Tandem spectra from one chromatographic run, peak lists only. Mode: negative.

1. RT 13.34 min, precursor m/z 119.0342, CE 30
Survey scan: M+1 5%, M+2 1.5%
61.987 100
94.029 95
96.047 56
98.078 57
106.848 61
110.953 52

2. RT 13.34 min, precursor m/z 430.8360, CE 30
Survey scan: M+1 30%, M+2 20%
412.825 100

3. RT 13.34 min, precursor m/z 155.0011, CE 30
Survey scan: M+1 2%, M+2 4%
59.013 100
136.936 5

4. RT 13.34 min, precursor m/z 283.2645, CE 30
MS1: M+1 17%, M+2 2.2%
201.025 1
283.265 100

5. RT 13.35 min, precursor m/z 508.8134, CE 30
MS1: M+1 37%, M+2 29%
412.825 4
490.803 44
508.813 100

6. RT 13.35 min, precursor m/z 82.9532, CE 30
66.958 4
82.953 100

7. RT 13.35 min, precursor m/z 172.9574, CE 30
154.947 100
172.957 13

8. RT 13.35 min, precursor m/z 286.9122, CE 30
232.925 100

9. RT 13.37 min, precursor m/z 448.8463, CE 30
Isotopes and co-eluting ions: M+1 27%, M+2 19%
412.825 100

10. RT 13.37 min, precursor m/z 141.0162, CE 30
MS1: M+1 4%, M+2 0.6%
53.923 4
59.013 100
62.927 4
70.976 5
94.986 5
98.892 4

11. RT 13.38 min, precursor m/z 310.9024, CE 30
274.881 100
292.892 57

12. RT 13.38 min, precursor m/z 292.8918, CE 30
232.925 16
274.881 100
292.892 26

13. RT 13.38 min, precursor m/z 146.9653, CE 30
61.987 100

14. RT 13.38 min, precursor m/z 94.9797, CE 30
76.969 100
94.980 28

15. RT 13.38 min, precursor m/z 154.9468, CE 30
59.013 100
136.936 4
154.947 41

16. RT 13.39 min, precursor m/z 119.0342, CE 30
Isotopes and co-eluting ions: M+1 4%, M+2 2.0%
61.987 100
63.078 59
75.918 51
78.034 57
85.882 55
116.994 61

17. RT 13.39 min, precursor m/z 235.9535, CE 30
61.987 100
217.910 5

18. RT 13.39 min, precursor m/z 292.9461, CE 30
232.925 17
274.881 100

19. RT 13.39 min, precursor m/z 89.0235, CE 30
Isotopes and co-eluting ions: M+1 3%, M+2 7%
53.084 1
71.013 3
87.008 2
89.024 100

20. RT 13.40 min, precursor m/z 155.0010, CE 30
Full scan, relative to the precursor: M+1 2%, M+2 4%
59.013 100
136.936 5

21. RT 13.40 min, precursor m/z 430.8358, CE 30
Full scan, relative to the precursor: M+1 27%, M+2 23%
412.825 100

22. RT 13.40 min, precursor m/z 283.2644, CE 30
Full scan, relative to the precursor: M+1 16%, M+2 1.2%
201.026 1
283.265 100

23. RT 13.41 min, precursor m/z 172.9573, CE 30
154.947 100
172.957 13

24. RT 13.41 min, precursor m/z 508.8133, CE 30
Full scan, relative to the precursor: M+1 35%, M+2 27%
412.825 4
490.803 40
508.813 100

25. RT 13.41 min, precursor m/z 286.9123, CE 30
232.925 100

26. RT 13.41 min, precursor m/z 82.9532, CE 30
66.958 4
82.953 100

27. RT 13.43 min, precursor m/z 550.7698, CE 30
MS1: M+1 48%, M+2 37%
274.882 9
532.759 54
550.770 100

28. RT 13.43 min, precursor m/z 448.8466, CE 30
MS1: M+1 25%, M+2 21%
412.826 100

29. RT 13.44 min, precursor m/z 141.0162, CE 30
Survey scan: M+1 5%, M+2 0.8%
54.836 6
57.197 5
59.013 100
60.523 4
64.556 5
65.727 4
84.712 5
92.408 4
106.631 4
107.282 5
124.032 4

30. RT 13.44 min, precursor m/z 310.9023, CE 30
274.881 100
292.892 56

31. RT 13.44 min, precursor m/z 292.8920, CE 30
232.925 15
274.881 100
292.892 25

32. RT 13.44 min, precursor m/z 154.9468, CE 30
59.013 100
136.936 4
154.947 44

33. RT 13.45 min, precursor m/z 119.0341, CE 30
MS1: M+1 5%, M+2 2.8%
50.030 64
53.060 68
61.987 100
63.027 80
63.093 61

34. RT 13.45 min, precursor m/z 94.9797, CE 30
76.969 100
94.980 27

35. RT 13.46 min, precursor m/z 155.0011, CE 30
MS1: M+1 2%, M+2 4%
59.013 100
136.936 5

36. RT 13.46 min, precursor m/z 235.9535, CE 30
61.987 100

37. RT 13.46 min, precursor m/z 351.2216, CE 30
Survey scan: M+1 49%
78.958 11
116.928 100
255.233 65
269.031 6
274.881 31
292.892 28
294.889 6
314.873 12
332.848 8

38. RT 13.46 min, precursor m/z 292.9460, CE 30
232.925 15
274.881 100

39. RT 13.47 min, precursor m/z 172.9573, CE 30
154.947 100
172.958 14

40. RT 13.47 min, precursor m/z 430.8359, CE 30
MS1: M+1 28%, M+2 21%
412.825 100

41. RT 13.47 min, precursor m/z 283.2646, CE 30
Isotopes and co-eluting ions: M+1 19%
282.955 1
283.265 100

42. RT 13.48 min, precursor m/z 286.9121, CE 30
232.925 100

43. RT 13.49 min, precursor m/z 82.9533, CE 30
66.958 4
82.953 100

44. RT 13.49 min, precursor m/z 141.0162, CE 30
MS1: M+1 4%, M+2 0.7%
59.013 100
73.272 5
97.449 4

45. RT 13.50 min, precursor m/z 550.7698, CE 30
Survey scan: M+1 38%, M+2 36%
274.881 10
490.801 2
508.813 2
532.759 49
532.805 3
550.770 100

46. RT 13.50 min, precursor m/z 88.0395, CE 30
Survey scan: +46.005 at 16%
56.905 1
57.071 1
85.077 1
88.039 100

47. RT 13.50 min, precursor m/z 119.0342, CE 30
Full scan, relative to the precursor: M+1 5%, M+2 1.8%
51.468 74
66.727 80
84.424 68
86.813 64
94.029 100
95.414 63
100.462 70
109.257 76

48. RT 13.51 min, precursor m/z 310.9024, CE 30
274.881 100
292.892 57

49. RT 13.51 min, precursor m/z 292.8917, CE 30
232.925 15
274.881 100
292.892 26

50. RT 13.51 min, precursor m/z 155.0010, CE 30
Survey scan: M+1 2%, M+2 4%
59.013 100
136.936 5

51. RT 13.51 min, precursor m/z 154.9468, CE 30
59.013 100
136.936 4
154.947 43

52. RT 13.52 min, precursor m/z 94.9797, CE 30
76.969 100
94.980 26

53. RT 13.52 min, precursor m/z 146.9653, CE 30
61.987 100

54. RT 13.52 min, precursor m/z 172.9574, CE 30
154.947 100
172.957 14

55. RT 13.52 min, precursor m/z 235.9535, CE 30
61.987 100
217.910 5

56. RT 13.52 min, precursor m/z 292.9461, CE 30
232.925 16
274.881 100

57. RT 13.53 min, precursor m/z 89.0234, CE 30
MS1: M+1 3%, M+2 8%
71.013 3
87.008 3
89.023 100

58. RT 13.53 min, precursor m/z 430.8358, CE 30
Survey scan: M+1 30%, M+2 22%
412.825 100

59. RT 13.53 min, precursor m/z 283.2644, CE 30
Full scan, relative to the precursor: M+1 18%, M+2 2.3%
201.025 1
283.264 100

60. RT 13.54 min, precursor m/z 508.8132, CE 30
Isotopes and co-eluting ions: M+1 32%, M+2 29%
412.825 4
490.803 40
508.813 100

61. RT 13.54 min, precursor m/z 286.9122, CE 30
232.925 100

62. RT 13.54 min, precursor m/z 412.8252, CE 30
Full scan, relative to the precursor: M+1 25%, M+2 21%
82.953 2
370.868 1
412.825 100

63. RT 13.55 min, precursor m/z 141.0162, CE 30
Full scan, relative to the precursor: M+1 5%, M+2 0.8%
59.013 100
67.020 4
85.876 4
112.136 4

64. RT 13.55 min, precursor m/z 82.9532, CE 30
66.958 4
82.953 100

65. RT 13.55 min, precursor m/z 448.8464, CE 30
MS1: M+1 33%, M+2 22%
412.825 100

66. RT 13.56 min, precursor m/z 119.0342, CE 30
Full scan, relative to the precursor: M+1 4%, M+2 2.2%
54.893 70
61.987 86
85.882 73
94.029 100

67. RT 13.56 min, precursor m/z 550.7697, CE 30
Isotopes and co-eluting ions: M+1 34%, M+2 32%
274.881 12
300.037 2
532.759 54
550.770 100

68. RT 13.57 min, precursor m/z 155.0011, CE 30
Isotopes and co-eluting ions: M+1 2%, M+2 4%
59.013 100
136.936 5

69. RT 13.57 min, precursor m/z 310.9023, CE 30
274.881 100
292.892 58

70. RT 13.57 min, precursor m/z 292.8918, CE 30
232.925 16
274.881 100
292.892 24

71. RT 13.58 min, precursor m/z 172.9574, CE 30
154.947 100
172.957 13

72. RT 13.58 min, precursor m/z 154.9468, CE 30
59.013 100
136.936 5
154.947 39

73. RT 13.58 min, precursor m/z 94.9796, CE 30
76.969 100
94.980 27

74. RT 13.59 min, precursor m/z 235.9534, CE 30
61.987 100
217.910 5

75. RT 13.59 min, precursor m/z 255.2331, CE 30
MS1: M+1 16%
154.947 9
172.957 9
176.929 1
194.939 2
255.233 100

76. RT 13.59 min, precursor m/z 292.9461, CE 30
232.925 15
274.881 100

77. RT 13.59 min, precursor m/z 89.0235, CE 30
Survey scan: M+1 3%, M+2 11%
66.909 1
71.013 2
73.019 1
87.008 2
89.024 100

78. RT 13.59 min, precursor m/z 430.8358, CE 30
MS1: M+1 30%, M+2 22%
412.825 100

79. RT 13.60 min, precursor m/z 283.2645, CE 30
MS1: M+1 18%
201.025 1
283.264 100

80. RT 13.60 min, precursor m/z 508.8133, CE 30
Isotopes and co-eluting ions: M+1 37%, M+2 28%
412.825 6
490.803 40
508.813 100

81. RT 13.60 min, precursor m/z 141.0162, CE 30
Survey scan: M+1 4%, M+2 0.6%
59.013 100
67.239 5
69.006 4
80.033 5
86.731 5
88.486 5
95.457 5
128.702 5

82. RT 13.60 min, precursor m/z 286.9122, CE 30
232.925 100

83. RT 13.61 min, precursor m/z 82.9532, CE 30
66.958 4
82.953 100

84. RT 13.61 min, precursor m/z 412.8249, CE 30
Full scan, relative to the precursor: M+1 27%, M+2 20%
82.953 2
370.869 1
412.825 100

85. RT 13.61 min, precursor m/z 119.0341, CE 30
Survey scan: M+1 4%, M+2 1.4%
51.296 86
63.228 92
67.878 79
78.339 100
79.379 83
81.497 92
107.274 91

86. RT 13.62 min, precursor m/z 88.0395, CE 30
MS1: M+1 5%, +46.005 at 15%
64.018 1
71.013 1
88.039 100

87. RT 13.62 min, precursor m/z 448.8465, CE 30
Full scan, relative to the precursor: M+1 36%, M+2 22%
412.825 100

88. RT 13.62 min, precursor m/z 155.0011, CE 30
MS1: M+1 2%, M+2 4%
59.013 100
136.936 5

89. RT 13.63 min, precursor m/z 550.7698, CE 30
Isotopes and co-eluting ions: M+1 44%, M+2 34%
274.881 11
508.814 3
532.759 54
550.770 100

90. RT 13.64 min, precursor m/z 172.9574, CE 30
154.947 100
172.957 13

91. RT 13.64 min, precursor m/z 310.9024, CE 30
274.881 100
292.892 58

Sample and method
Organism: Mus musculus
Mass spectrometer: Thermo Q Exactive HF-X Orbitrap
Run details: treatment: fed (control); method: HILIC negative mode; genotype: wild type; material: Liver; extract: acetonitrile/methanol/water 4/4/2; chromatography: HILIC; Merck ZIC-HILIC (2.1x100 mm, 3.5 μm)
Data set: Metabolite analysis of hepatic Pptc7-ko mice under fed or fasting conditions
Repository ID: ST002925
